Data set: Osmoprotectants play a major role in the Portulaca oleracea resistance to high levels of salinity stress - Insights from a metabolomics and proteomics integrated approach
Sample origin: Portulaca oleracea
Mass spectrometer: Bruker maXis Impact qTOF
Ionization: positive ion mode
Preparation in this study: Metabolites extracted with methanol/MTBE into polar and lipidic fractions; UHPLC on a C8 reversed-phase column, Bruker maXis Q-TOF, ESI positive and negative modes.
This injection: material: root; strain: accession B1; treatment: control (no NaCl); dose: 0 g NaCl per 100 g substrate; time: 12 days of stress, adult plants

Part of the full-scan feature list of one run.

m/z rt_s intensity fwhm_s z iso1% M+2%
169.0 945 1.8e3 6 - - -
474.3 945 1.3e3 3 - - -
141.1 945 1.2e3 3 - - -
518.3 946 1.9e3 5 - - -
577.4 946 1.6e3 4 - - -
552.4 946 1.6e3 5 - - -
238.1 946 1.3e3 2 - - -
638.4 946 2.3e3 24 - - -
435.2 947 2.1e3 6 - - -
533.3 947 1.8e3 5 - - -
474.3 947 2.2e3 6 - - -
256.3 947 2.0e3 8 - - -
620.4 947 1.7e3 11 - - -
228.2 947 1.3e3 3 - - -
263.2 947 1.2e3 2 - - -
489.3 947 2.0e3 5 - - -
577.4 947 1.4e3 4 - - -
546.4 947 1.3e3 5 - - -
401.3 948 2.4e3 3 - - -
451.4 948 1.9e3 4 - - -
508.4 948 1.7e3 2 - - -
725.0 948 1.5e3 5 - - -
387.3 948 1.0e3 3 - - -
445.3 948 1.9e3 5 - - -
532.4 948 1.7e3 3 - - -
447.3 948 1.7e3 2 - - -
109.5 948 1.6e3 3 - - -
81.0 948 1.3e3 4 - - -
549.4 948 1.4e3 5 - - -
107.1 949 1.9e3 6 - - -
702.5 949 2.3e3 26 - - -
403.2 949 2.3e3 4 - - -
527.4 949 2.2e3 9 - - -
162.0 949 1.3e3 6 - - -
751.5 950 1.4e3 5 - - -
585.4 950 1.9e3 22 - - -
530.4 950 1.8e3 7 - - -
226.2 950 1.6e3 4 - - -
407.3 951 2.1e3 3 - - -
245.1 951 1.5e3 3 - - -
527.4 951 2.2e3 2 - - -
393.3 951 1.7e3 4 - - -
371.2 951 1.5e3 5 - - -
664.5 951 1.4e3 10 - - -
707.5 951 1.8e3 25 - - -
98.5 951 1.6e3 15 - - -
546.4 951 1.1e3 2 - - -
141.1 952 1.6e3 3 - - -
89.0 952 1.5e3 4 - - -
659.5 952 1.4e3 8 - - -
370.3 952 2.2e3 6 - - -
394.4 952 1.7e3 8 - - -
679.4 952 1.9e3 10 - - -
435.3 952 1.3e3 3 - - -
268.3 953 1.6e3 4 - - -
427.2 953 2.2e3 3 - - -
548.4 953 2.1e3 25 - - -
523.6 953 1.6e3 10 - - -
529.9 954 2.2e3 17 - - -
510.3 954 2.1e3 7 - - -
628.2 954 1.3e3 3 - - -
393.3 954 2.1e3 4 - - -
532.4 955 2.2e3 7 - - -
422.4 955 1.4e3 6 - - -
576.4 955 2.1e3 25 - - -
147.0 955 1.2e3 2 - - -
569.4 955 1.9e3 20 - - -
620.4 955 1.6e3 6 - - -
494.6 955 1.4e3 4 - - -
754.0 955 1.3e3 3 - - -
465.4 956 2.2e3 24 - - -
245.1 956 1.8e3 5 - - -
393.3 956 1.7e3 2 - - -
546.4 956 1.1e3 2 - - -
243.9 957 1.2e3 3 - - -
439.4 957 2.0e3 17 - - -
162.0 957 1.2e3 3 - - -
144.0 957 2.4e3 59 - - -
508.4 957 2.0e3 10 - - -
584.5 957 1.5e3 7 - - -
723.0 958 1.3e3 4 - - -
245.2 959 2.3e3 5 - - -
239.1 959 1.4e3 4 - - -
589.4 959 1.3e3 4 - - -
415.3 959 2.3e3 24 - - -
109.5 959 1.8e3 8 - - -
647.4 959 1.6e3 4 - - -
378.3 960 2.4e3 30 - - -
98.5 960 1.7e3 13 - - -
100.5 960 1.4e3 3 - - -
642.5 960 2.4e3 5 - - -
663.5 960 1.9e3 3 - - -
603.4 961 2.4e3 5 - - -
100.1 961 1.9e3 22 - - -
485.9 961 1.6e3 4 - - -
393.3 961 2.5e3 1 - - -
577.4 961 2.5e3 22 - - -
147.0 961 1.5e3 7 - - -
679.4 961 1.5e3 4 - - -
256.3 962 2.3e3 12 - - -
